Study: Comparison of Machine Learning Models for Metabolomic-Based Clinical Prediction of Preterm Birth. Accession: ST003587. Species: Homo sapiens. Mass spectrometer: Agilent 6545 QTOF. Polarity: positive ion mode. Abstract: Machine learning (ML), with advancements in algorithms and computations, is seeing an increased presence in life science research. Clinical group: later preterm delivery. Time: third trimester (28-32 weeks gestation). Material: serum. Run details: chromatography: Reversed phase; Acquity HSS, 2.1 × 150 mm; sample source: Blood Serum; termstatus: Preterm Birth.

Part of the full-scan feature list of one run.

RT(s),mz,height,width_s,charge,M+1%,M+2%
462,219.135,1.1e3,13,-,-,-
462,181.122,1.3e3,3,-,-,-
462,252.183,5.0e2,8,-,-,-
462,203.104,2.0e3,4,-,-,-
462,206.118,7.0e2,4,-,-,-
463,279.156,1.6e3,9,-,-,-
463,343.295,5.8e2,3,-,-,-
463,285.257,2.3e3,4,1,21,-
463,253.141,7.6e2,6,-,-,-
463,268.188,2.0e3,9,1,17,-
463,132.004,1.4e3,87,-,-,-
463,288.645,4.7e2,3,-,-,-
464,297.130,9.0e2,4,-,-,-
464,231.063,5.6e2,2,-,-,-
464,237.146,1.7e3,4,-,-,-
464,252.157,4.8e2,4,-,-,-
464,184.591,9.8e2,3,-,-,-
464,61.007,7.0e2,54,-,-,-
465,289.201,2.2e3,3,-,-,-
465,333.165,7.6e2,6,-,-,-
465,297.167,7.4e2,7,-,-,-
465,271.190,2.7e3,3,1,13,-
465,208.133,2.6e3,3,-,-,-
465,164.077,4.8e2,3,-,-,-
466,213.128,1.3e3,4,-,-,-
466,329.194,7.3e2,4,-,-,-
466,429.247,6.2e2,3,-,-,-
466,313.189,5.9e2,4,-,-,-
466,180.102,5.0e2,4,-,-,-
467,223.167,5.3e2,6,-,-,-
467,363.213,5.6e2,5,-,-,-
467,294.206,5.4e2,5,-,-,-
468,255.167,1.8e3,4,-,-,-
468,316.188,9.7e2,4,-,-,-
468,327.191,5.9e2,4,-,-,-
469,281.172,1.1e3,12,-,-,-
469,313.196,4.7e2,4,-,-,-
470,242.284,3.2e3,3,1,16,-
470,405.188,1.9e3,4,-,-,-
470,172.169,1.5e3,4,-,-,-
470,208.065,5.7e2,4,-,-,-
471,214.253,5.7e2,8,-,-,-
471,255.193,4.9e2,4,-,-,-
471,180.136,2.9e3,4,-,-,-
471,139.581,6.2e2,4,-,-,-
471,259.169,5.7e2,3,-,-,-
471,351.215,3.4e3,4,1,18,-
471,483.255,1.8e3,3,1,25,-
471,224.604,9.9e2,3,-,-,-
471,119.067,7.8e2,3,-,-,-
471,359.182,6.9e2,7,-,-,-
471,209.114,6.7e2,9,-,-,-
471,461.272,4.8e2,4,-,-,-
472,251.125,1.6e3,4,-,-,-
472,250.113,4.9e2,2,-,-,-
472,247.167,8.9e2,4,-,-,-
472,230.248,2.7e3,5,1,15,-
472,109.101,9.0e2,5,-,-,-
472,579.854,5.7e2,9,-,-,-
472,138.057,4.9e2,3,-,-,-
473,411.198,1.1e3,3,-,-,-
473,293.136,6.5e2,5,-,-,-
473,431.260,2.1e3,5,1,23,-
473,601.365,6.1e2,9,2,75,-
473,337.161,1.1e3,4,-,-,-
474,557.339,1.0e3,10,2,64,-
474,228.268,7.0e2,6,-,-,-
474,262.178,5.2e2,4,-,-,-
474,535.339,1.8e3,10,-,-,-
474,579.364,1.2e3,11,-,-,-
474,207.135,9.1e2,5,-,-,-
474,535.827,6.6e2,11,-,-,-
474,322.200,5.7e2,4,-,-,-
475,503.318,2.5e3,7,1,22,-
475,623.391,6.6e2,12,-,-,-
475,491.314,2.5e3,11,-,-,-
475,513.313,1.3e3,11,2,55,-
475,442.336,4.9e2,12,-,-,-
476,295.151,8.5e2,9,-,-,-
476,491.802,7.6e2,9,-,-,-
476,315.213,8.8e2,5,-,-,-
476,469.789,7.2e2,11,-,-,-
476,633.254,4.8e2,4,-,-,-
477,175.024,1.0e3,4,-,-,-
477,492.319,5.2e2,11,-,-,-
477,466.809,5.0e2,11,-,-,-
477,239.162,2.5e3,4,-,-,-
477,219.047,2.2e3,4,1,16,-
477,129.001,8.4e2,5,-,-,-
477,236.073,8.4e2,5,-,-,-
477,459.068,7.6e2,4,-,-,-
477,258.534,2.9e3,3,2,39,-
477,238.021,2.7e3,3,2,22,-
477,180.963,1.4e3,4,-,-,-
477,359.239,1.2e3,8,-,-,-
477,347.040,1.1e3,2,2,30,-
477,339.177,9.7e2,5,-,-,-
477,162.039,7.6e2,4,-,-,-
477,266.520,7.6e2,3,-,-,-
477,157.500,7.2e2,3,-,-,-
477,150.513,6.7e2,4,-,-,-
477,180.012,6.5e2,5,-,-,-
478,150.016,1.8e3,4,-,-,-
478,302.999,1.8e3,3,-,-,-
478,179.014,1.4e3,4,-,-,-
478,321.166,1.2e3,3,-,-,-
478,158.519,9.0e2,4,2,34,-
478,447.776,6.6e2,11,-,-,-
478,259.533,4.6e2,2,-,-,-
478,444.796,4.6e2,10,-,-,-
478,469.287,1.6e3,11,-,-,-
478,171.027,5.9e2,3,-,-,-
478,404.269,7.0e2,9,-,-,-
478,213.128,5.6e2,3,-,-,-
478,488.822,5.1e2,12,-,-,-
479,191.145,5.1e2,3,-,-,-
479,385.221,2.8e3,3,1,22,-
479,225.195,4.6e2,3,-,-,-
479,367.211,1.8e3,6,1,22,-
480,425.260,1.3e3,11,-,-,-
480,379.208,7.3e2,4,-,-,-
480,402.247,6.5e2,5,-,-,-
480,423.177,5.4e2,5,-,-,-
480,172.169,3.2e3,4,1,14,-
480,212.088,1.1e3,4,-,-,-
480,194.152,5.5e2,4,-,-,-
480,325.161,5.2e2,20,-,-,-
481,425.762,5.5e2,10,-,-,-
481,249.205,5.1e2,5,-,-,-
481,277.141,1.3e3,5,-,-,-
481,255.158,4.8e2,4,-,-,-
481,223.167,4.6e2,6,-,-,-
482,273.145,5.6e2,7,-,-,-
482,199.169,5.1e2,7,-,-,-
483,385.138,1.6e3,4,1,18,27
483,84.959,1.4e3,133,-,-,-
483,397.182,5.4e2,7,-,-,-
483,247.130,1.9e3,4,-,-,-
484,225.148,9.0e2,4,-,-,-
484,381.234,4.7e2,13,-,-,-
484,223.130,1.6e3,4,-,-,-
484,357.278,5.5e2,4,-,-,-
485,447.274,2.3e3,3,1,21,-
485,209.153,7.2e2,5,-,-,-
485,461.271,4.9e2,10,-,-,-
485,437.214,5.3e2,4,-,-,-
486,125.986,2.8e3,117,-,-,-
486,142.976,6.5e2,51,-,-,-
486,147.031,6.7e2,110,-,-,-
486,261.110,6.4e2,5,-,-,-
487,307.187,2.2e3,4,1,17,-
487,403.250,9.3e2,4,-,-,-
487,353.193,4.9e2,5,-,-,-
487,385.221,2.3e3,4,1,24,-
487,367.210,1.8e3,4,1,21,-
487,402.247,1.1e3,3,-,-,-
487,232.601,7.3e2,4,-,-,-
487,417.245,6.5e2,7,-,-,-
487,212.088,2.1e3,4,2,25,-
487,225.128,4.6e2,6,-,-,-
488,425.213,1.6e3,4,1,23,-
488,695.453,4.7e2,11,-,-,-
489,265.104,8.0e2,4,-,-,-
489,156.578,4.6e2,3,-,-,-
489,305.171,8.5e2,7,-,-,-
490,321.202,4.8e2,36,-,-,-
490,307.223,4.7e2,10,-,-,-
491,299.182,1.5e3,4,-,-,-
491,257.070,5.9e2,5,-,-,-
491,305.208,1.0e3,5,-,-,-
491,651.427,4.7e2,13,-,-,-
492,285.065,9.7e2,4,-,-,-
492,183.069,5.0e2,3,-,-,-
492,472.302,1.2e3,3,1,35,-
492,414.299,7.4e2,3,-,-,-
492,450.320,6.8e2,3,-,-,-
492,373.219,5.0e2,5,-,-,-
492,429.244,4.9e2,5,-,-,-
492,265.143,4.6e2,10,-,-,-
492,432.310,5.1e2,3,-,-,-
493,302.304,2.0e3,4,1,25,-
493,608.375,7.2e2,9,2,65,-
493,183.175,7.1e2,12,-,-,-
493,299.146,5.2e2,9,-,-,-
493,630.386,5.1e2,13,2,67,-
494,606.382,2.1e3,6,-,-,-
494,219.135,2.1e3,5,-,-,-
494,223.167,7.4e2,10,-,-,-
494,371.239,6.5e2,7,-,-,-
494,101.949,9.0e2,52,-,-,-
494,607.396,8.5e2,8,-,-,-
494,201.185,5.7e2,7,-,-,-
494,253.140,1.3e3,4,-,-,-
494,586.360,8.0e2,11,2,63,-
495,155.569,8.9e2,3,-,-,-
495,213.148,8.0e2,4,-,-,-
495,558.420,7.9e2,7,-,-,-
495,275.123,7.5e2,4,-,-,-
495,309.130,5.6e2,3,-,-,-
495,295.151,4.6e2,18,-,-,-
